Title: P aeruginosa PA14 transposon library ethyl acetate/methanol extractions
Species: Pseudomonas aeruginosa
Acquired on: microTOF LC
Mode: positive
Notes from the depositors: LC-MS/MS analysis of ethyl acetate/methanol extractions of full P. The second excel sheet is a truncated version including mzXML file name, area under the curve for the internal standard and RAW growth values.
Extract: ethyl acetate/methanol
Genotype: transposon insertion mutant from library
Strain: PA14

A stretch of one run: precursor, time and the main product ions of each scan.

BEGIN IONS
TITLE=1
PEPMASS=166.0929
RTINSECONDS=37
77.0394 12
91.0551 19
93.0716 5
95.0505 8
103.0560 100
104.0606 9
105.0472 17
119.0748 6
120.0841 78
121.0859 10
END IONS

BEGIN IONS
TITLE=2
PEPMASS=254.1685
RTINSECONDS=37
98.0617 3
122.1021 4
125.0758 11
153.0762 3
167.1192 25
168.1256 4
179.1367 3
195.1146 100
196.1208 17
197.1129 5
END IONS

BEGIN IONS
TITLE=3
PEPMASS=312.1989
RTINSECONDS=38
70.0661 8
95.0653 7
110.0733 11
169.1370 10
174.0884 11
198.0913 10
213.1241 100
214.1296 18
229.0909 8
274.1072 8
END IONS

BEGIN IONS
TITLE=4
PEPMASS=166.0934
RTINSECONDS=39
77.0403 12
79.0571 5
91.0555 12
93.0710 5
95.0511 10
103.0569 100
104.0614 10
105.0467 14
120.0844 77
121.0878 6
END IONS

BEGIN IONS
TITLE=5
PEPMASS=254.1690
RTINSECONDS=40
70.0725 3
98.0602 6
122.1017 4
125.0757 12
154.0729 4
167.1207 27
168.1255 7
194.1307 5
195.1168 100
196.1211 10
END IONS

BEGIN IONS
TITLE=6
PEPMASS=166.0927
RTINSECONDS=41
77.0385 14
79.0550 6
91.0563 14
95.0501 8
103.0560 100
104.0580 10
105.0458 22
118.0667 5
120.0830 82
121.0843 11
END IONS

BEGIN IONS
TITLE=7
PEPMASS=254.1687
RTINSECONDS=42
98.0604 10
125.0741 11
137.0443 3
154.0702 3
167.1188 27
168.1356 3
194.1273 6
195.1153 100
196.1161 16
237.1292 3
END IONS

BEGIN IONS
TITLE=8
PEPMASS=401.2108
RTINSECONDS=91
70.0663 14
72.0812 16
155.0794 25
173.0893 25
188.0719 15
197.1345 16
205.0904 18
233.0639 16
245.1165 18
302.1385 100
END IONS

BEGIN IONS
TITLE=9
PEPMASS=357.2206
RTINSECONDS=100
70.0715 7
130.0559 14
147.0817 24
148.0602 6
183.1602 10
227.1078 20
244.1294 100
245.1198 10
263.0665 6
282.9576 7
END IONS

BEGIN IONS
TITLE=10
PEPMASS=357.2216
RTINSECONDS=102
70.0663 9
84.0463 10
86.0963 8
98.0628 4
130.0532 20
147.0785 40
185.1610 5
227.1081 22
244.1330 100
245.1344 16
END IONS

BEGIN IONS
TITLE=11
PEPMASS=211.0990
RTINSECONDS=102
138.1284 11
142.0588 12
154.0780 20
168.0692 100
169.0652 13
182.0921 11
183.0929 50
184.0995 11
196.0681 69
197.0664 18
END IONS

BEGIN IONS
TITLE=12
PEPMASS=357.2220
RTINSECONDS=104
70.0646 5
86.0978 8
130.0521 13
147.0791 25
148.0817 4
185.1649 3
211.1443 4
227.1064 14
244.1311 100
245.1320 10
END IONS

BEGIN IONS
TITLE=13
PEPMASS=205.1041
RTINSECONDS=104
115.0554 47
117.0587 23
118.0671 100
130.0644 18
142.0696 19
143.0742 51
144.0810 44
146.0626 72
159.0936 14
170.0611 35
END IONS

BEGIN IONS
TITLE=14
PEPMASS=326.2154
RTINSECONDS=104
70.0663 13
86.0916 8
98.0592 10
116.0742 29
172.0457 8
183.1432 8
195.0963 6
211.1464 8
213.1272 100
214.1315 19
END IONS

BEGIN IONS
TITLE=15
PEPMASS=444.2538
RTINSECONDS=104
140.0740 35
184.1100 49
185.0974 15
185.1639 18
212.1090 24
215.1423 100
216.1424 28
230.1126 74
244.1324 19
264.1353 15
END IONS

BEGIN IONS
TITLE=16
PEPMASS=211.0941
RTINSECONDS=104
84.9646 9
107.0485 11
154.0704 11
167.0651 8
168.0718 100
169.0758 16
183.0926 66
184.0959 16
196.0659 36
197.0684 29
END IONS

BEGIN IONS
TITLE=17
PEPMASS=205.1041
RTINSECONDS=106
115.0568 34
117.0607 42
118.0664 91
130.0667 23
132.0815 28
142.0677 26
143.0745 58
144.0805 48
146.0615 100
188.0747 30
END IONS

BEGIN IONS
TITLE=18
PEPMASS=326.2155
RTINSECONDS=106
70.0671 25
86.1023 6
98.0592 6
110.0726 5
116.0722 9
172.0426 7
184.1537 4
213.1262 100
214.1324 15
215.1329 5
END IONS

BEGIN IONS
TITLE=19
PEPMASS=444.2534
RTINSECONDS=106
70.0673 16
139.0890 14
147.0807 19
184.1081 12
185.0884 13
185.1652 19
188.0721 18
215.1416 63
230.1145 100
244.1314 11
END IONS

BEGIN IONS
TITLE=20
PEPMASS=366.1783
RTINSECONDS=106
70.0662 14
110.0741 19
136.0795 25
166.0635 17
179.1284 10
194.1285 10
203.1033 100
234.1261 14
235.1215 11
251.1577 12
END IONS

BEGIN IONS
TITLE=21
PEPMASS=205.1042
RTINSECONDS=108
115.0562 23
117.0619 30
118.0658 90
130.0686 16
132.0836 26
142.0677 23
143.0741 52
144.0827 23
146.0622 100
147.0649 19
END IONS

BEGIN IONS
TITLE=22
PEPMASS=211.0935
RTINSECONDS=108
166.0674 5
167.0628 4
168.0683 100
169.0725 6
181.0735 8
182.0851 8
183.0930 48
184.0995 6
196.0640 41
197.0709 15
END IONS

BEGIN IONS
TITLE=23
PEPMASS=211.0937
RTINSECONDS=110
168.0709 100
169.0744 26
170.0802 3
181.0807 4
182.0873 5
183.0924 46
184.0951 9
194.0773 3
196.0650 36
197.0699 12
END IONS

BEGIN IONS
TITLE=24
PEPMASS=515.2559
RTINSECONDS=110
70.0674 5
141.1023 7
155.0831 8
169.1039 9
186.1238 19
205.0862 13
244.1246 6
302.1375 100
303.1374 13
304.1464 6
END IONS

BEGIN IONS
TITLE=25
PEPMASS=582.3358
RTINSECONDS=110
84.0797 12
129.1032 81
215.1419 100
216.1429 10
240.1346 28
325.2246 10
343.2362 18
351.1651 36
368.1945 22
465.2443 14
END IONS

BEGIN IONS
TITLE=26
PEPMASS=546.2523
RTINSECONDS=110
185.0935 16
187.1099 23
203.1058 17
212.1011 13
213.0905 14
215.1399 15
216.1415 14
230.1168 25
314.1378 13
332.1466 100
END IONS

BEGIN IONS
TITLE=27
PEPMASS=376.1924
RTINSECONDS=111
125.0733 30
136.0783 16
139.0513 23
159.1188 24
229.1554 75
239.1366 61
240.1410 16
294.1841 35
312.1919 100
313.1976 28
END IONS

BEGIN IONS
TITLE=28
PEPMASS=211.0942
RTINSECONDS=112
141.0570 2
167.0626 2
168.0709 100
169.0733 13
181.0796 4
182.0849 4
183.0948 34
184.0983 4
196.0654 31
197.0698 3
END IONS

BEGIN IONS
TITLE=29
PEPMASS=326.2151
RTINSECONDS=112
70.0662 22
82.0640 5
86.0964 6
116.0761 11
147.0553 4
172.0427 7
183.1498 15
213.1269 100
214.1378 17
215.1455 8
END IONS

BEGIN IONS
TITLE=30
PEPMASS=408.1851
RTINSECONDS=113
136.0779 15
147.0476 14
149.0718 7
211.1464 9
213.1246 15
217.1346 7
227.0986 10
245.1174 100
246.1159 12
379.1324 8
END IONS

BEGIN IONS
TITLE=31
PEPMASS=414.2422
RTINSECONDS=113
130.0548 10
131.0599 9
143.1190 17
147.0834 27
198.1185 13
213.1278 74
216.1493 9
228.0891 9
244.1340 100
245.1401 16
END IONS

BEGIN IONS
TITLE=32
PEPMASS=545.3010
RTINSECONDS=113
181.0951 11
195.0798 28
199.1070 28
213.0883 12
215.1407 93
230.1157 100
231.1103 11
252.0985 15
316.1857 19
331.1653 17
END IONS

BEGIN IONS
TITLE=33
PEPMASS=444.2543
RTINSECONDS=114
70.0647 9
86.0984 13
130.0550 20
147.0769 34
173.1329 31
198.1340 8
227.1093 13
230.1177 43
244.1338 100
245.1330 17
END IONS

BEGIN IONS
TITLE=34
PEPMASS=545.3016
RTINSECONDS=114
70.0673 7
119.0835 19
195.0819 26
213.0887 19
215.1426 94
216.1425 14
230.1156 100
298.1752 13
316.1869 25
331.1638 36
END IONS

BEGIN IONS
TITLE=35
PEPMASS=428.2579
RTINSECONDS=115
86.0964 6
130.0510 10
147.0778 41
157.1350 11
217.1203 18
227.1039 15
244.1301 100
245.1356 6
314.1740 18
315.1793 6
END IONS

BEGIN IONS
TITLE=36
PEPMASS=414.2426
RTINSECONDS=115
84.0447 11
86.0972 11
143.1169 20
147.0773 48
171.1480 11
198.1276 8
213.1255 42
227.1014 41
244.1315 100
245.1352 22
END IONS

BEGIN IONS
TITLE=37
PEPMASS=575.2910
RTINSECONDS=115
120.0837 33
198.1276 35
217.1318 100
218.1426 24
226.1187 46
245.1286 52
314.1360 35
331.1566 39
428.2147 92
429.2113 26
END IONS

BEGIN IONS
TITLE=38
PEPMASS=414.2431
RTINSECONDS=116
70.0659 8
86.0950 6
130.0507 9
143.1205 9
147.0785 41
148.0801 5
213.1229 15
227.1022 12
244.1309 100
245.1343 7
END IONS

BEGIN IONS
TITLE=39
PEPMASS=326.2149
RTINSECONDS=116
70.0651 16
86.0979 10
98.0592 11
100.0447 7
116.0705 15
183.1540 11
190.0340 12
213.1260 100
214.1312 10
215.1384 14
END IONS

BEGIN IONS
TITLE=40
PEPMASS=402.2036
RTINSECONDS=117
86.0994 9
116.0734 22
124.0445 11
138.0686 10
159.0790 100
187.0760 65
213.1238 10
219.1207 8
241.1200 16
258.1484 12
END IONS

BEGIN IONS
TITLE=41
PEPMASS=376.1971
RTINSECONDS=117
125.0745 27
136.0771 25
153.1065 46
155.0844 46
181.0986 42
193.1352 22
229.1569 100
239.1404 22
294.1867 27
312.1908 85
END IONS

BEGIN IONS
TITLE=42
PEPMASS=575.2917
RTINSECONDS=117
217.1344 49
218.1394 20
226.1214 30
234.1030 21
244.1312 37
245.1300 32
331.1643 60
342.1814 18
428.2179 100
429.2098 36
END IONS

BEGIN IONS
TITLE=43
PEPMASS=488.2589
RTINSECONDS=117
86.0975 23
120.0821 33
147.0784 21
198.1275 17
217.1325 30
229.1577 53
244.1330 100
245.1245 21
341.1866 69
342.1865 13
END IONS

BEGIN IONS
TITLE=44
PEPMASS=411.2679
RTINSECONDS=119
70.0642 12
116.0734 18
125.0724 5
147.0789 4
171.1485 13
195.1097 4
213.1274 100
214.1279 19
244.1329 18
259.0916 6
END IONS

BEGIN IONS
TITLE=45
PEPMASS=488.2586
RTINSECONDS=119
147.0785 12
171.0786 12
182.0466 34
217.1387 42
229.1578 100
240.0983 13
244.1307 94
245.1293 28
246.1327 11
341.1809 63
END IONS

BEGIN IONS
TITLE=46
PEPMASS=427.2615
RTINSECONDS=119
70.0663 30
126.0592 21
169.1375 32
181.0903 17
183.1537 26
197.1272 18
213.1294 18
217.1219 100
245.1186 39
314.1682 55
END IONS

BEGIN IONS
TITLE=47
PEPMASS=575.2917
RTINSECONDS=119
120.0838 36
217.1320 54
226.1151 36
234.1077 37
245.1351 71
314.1370 24
323.1742 17
331.1650 100
428.2153 74
429.2163 33
END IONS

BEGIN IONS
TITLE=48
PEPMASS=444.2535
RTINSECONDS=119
86.0978 10
129.1045 7
130.0520 15
147.0793 28
173.1343 25
227.1006 8
231.1013 11
232.1114 8
244.1326 100
245.1242 11
END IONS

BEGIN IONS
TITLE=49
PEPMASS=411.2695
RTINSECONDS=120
70.0654 5
72.0814 2
116.0734 13
171.1523 10
199.1499 4
213.1269 100
214.1312 8
END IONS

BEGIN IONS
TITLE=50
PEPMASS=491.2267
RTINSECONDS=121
120.0830 14
171.0789 14
182.0478 65
217.1379 23
229.1583 100
230.1652 14
244.1348 31
245.1324 21
341.1828 35
427.2264 13
END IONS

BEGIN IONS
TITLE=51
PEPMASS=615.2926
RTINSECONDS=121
129.1036 6
181.0976 9
195.1158 6
209.1013 5
240.1395 14
247.1143 100
248.1164 8
249.1077 5
351.1697 7
369.1823 19
END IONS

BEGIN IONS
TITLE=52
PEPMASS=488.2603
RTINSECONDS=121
120.0807 30
147.0758 21
181.0995 27
199.0752 16
213.1262 16
217.1325 82
229.1535 55
244.1328 100
245.1316 27
341.1860 72
END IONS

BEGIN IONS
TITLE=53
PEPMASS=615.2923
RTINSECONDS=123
222.1223 8
229.1562 10
240.1340 15
241.0931 8
247.1136 100
248.1116 12
258.1151 12
351.1615 17
358.1375 10
369.1755 20
END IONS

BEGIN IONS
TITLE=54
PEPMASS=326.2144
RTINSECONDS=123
70.0664 5
116.0730 10
129.0974 7
146.0278 8
181.0985 5
183.1530 8
190.0363 14
213.1263 100
214.1283 8
215.1411 7
END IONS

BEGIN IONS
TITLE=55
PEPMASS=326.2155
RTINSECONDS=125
70.0666 10
86.1001 7
116.0749 15
172.0458 3
183.1523 10
185.1623 3
190.0354 7
211.1465 4
213.1256 100
214.1283 16
END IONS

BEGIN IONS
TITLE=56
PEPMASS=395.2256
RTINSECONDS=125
70.0688 21
110.0729 52
155.0963 76
217.1185 79
244.1649 21
245.1167 19
249.1080 44
250.1057 21
266.1272 100
267.1339 35
END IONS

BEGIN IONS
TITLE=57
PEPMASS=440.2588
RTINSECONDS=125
167.0856 23
183.1498 26
184.1110 36
196.0647 36
211.1446 18
212.1068 100
213.0969 18
229.1572 38
310.1422 18
326.2042 26
END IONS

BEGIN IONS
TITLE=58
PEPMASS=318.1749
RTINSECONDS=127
70.0653 17
84.0827 16
120.0853 20
125.0728 25
153.1012 15
181.0999 16
227.1211 34
244.1659 30
300.1719 100
301.1709 15
END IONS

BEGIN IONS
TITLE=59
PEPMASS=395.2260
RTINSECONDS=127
110.0732 49
155.0941 66
176.0882 21
209.0885 16
217.1220 27
221.1034 19
235.1218 17
249.0999 21
266.1279 100
345.1703 17
END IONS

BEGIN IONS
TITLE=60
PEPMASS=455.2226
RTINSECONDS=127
70.0652 11
141.1035 5
152.0675 6
169.1347 5
195.0773 8
197.1331 6
215.1427 100
216.1438 14
225.1245 5
373.3838 5
END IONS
